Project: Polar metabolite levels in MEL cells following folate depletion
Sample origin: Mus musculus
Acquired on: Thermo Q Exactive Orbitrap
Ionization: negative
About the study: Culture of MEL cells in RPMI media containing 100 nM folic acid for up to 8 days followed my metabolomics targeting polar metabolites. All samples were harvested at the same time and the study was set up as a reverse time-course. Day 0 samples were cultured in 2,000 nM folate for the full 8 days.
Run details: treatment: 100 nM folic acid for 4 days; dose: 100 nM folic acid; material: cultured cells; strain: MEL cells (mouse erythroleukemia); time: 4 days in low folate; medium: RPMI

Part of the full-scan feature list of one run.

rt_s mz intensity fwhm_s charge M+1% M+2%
500 238.128 5.5e4 9 - - -
500 258.922 5.4e4 53 - - -
500 131.018 4.8e4 42 - - -
500 129.026 4.1e4 12 - - -
500 132.031 3.1e4 12 - - -
500 226.182 2.9e4 12 - - -
500 129.068 2.7e4 19 - - -
502 165.020 4.6e5 78 - - -
502 305.046 3.5e5 21 - - -
502 277.105 2.6e5 14 - - -
502 257.042 1.6e5 12 - - -
502 379.017 1.4e5 23 - - -
502 202.073 1.2e5 9 - - -
502 408.061 1.1e5 78 - - -
502 129.015 8.1e4 14 - - -
502 342.078 7.2e4 12 - - -
502 244.999 7.0e4 14 - - -
502 124.041 5.7e4 16 - - -
502 112.936 5.4e4 60 - - -
502 250.987 3.9e4 53 - - -
504 355.053 5.4e5 21 1 16 -
504 95.980 4.1e5 37 - - -
504 267.026 3.4e5 12 - - -
504 437.072 2.8e5 12 - - -
504 181.072 2.4e5 16 - - -
504 401.014 2.2e5 12 - - -
504 409.044 2.1e5 25 - - -
504 232.984 2.1e5 9 - - -
504 363.039 2.1e5 14 - - -
504 116.983 1.9e5 32 - - -
504 195.052 1.8e5 14 - - -
504 435.056 1.6e5 9 - - -
504 664.121 1.1e5 14 - - -
504 205.000 1.1e5 21 - - -
504 178.073 1.0e5 14 - - -
504 349.018 7.8e4 12 - - -
504 381.051 7.0e4 7 - - -
504 126.020 5.6e4 18 - - -
504 164.981 5.6e4 21 - - -
504 201.052 5.0e4 12 - - -
504 140.072 4.3e4 9 - - -
504 167.058 4.3e4 74 - - -
505 513.077 2.6e4 9 - - -
507 365.054 4.6e5 12 1 18 13
507 161.046 1.1e5 98 - - -
507 88.041 8.6e4 115 - - -
507 125.900 8.1e4 23 - - -
507 331.556 7.5e4 9 - - -
507 145.062 5.6e4 12 - - -
507 353.038 4.9e4 14 - - -
507 129.039 4.5e4 9 - - -
507 135.045 4.4e4 9 - - -
509 334.048 5.3e5 14 - - -
509 357.069 5.0e5 12 1 16 -
509 353.054 5.0e5 14 - - -
509 103.004 4.1e5 41 - - -
509 308.068 3.6e5 9 - - -
509 157.012 2.1e5 9 - - -
509 339.075 2.0e5 7 - - -
509 350.055 1.9e5 12 - - -
509 135.035 1.8e5 9 - - -
509 337.059 1.8e5 9 - - -
509 572.083 1.7e5 14 - - -
509 303.003 1.2e5 9 - - -
509 84.046 1.0e5 14 - - -
509 127.004 9.7e4 28 - - -
509 208.047 9.3e4 81 - - -
511 200.021 4.7e5 23 - - -
511 166.976 3.7e5 14 - - -
511 309.047 3.4e5 9 - - -
511 96.978 2.7e5 9 - - -
511 352.071 2.5e5 14 - - -
511 334.060 2.4e5 12 - - -
511 444.083 2.0e5 12 - - -
511 317.033 1.7e5 12 - - -
511 352.058 1.4e5 9 - - -
511 136.892 1.3e5 21 - - -
511 254.051 1.2e5 14 - - -
511 326.074 1.2e5 9 - - -
511 269.015 1.1e5 9 - - -
511 238.008 9.0e4 9 - - -
511 161.027 7.4e4 12 - - -
513 134.895 4.3e5 16 - - -
513 74.962 2.2e5 14 - - -
513 108.938 1.7e5 14 - - -
513 118.952 1.0e5 9 - - -
513 76.959 9.2e4 11 - - -
516 229.006 1.4e5 9 - - -
516 169.834 1.3e5 9 - - -
516 225.995 1.2e5 11 - - -
516 154.015 9.4e4 11 - - -
516 228.880 8.1e4 9 - - -
518 330.920 4.6e5 11 1 26 49
518 172.831 3.5e5 23 - - -
518 239.004 3.0e5 18 - - -
518 288.032 2.7e5 14 - - -
518 226.886 1.9e5 18 - - -
518 154.999 1.7e5 32 - - -
518 248.055 1.6e5 20 - - -
518 290.029 1.2e5 11 - - -
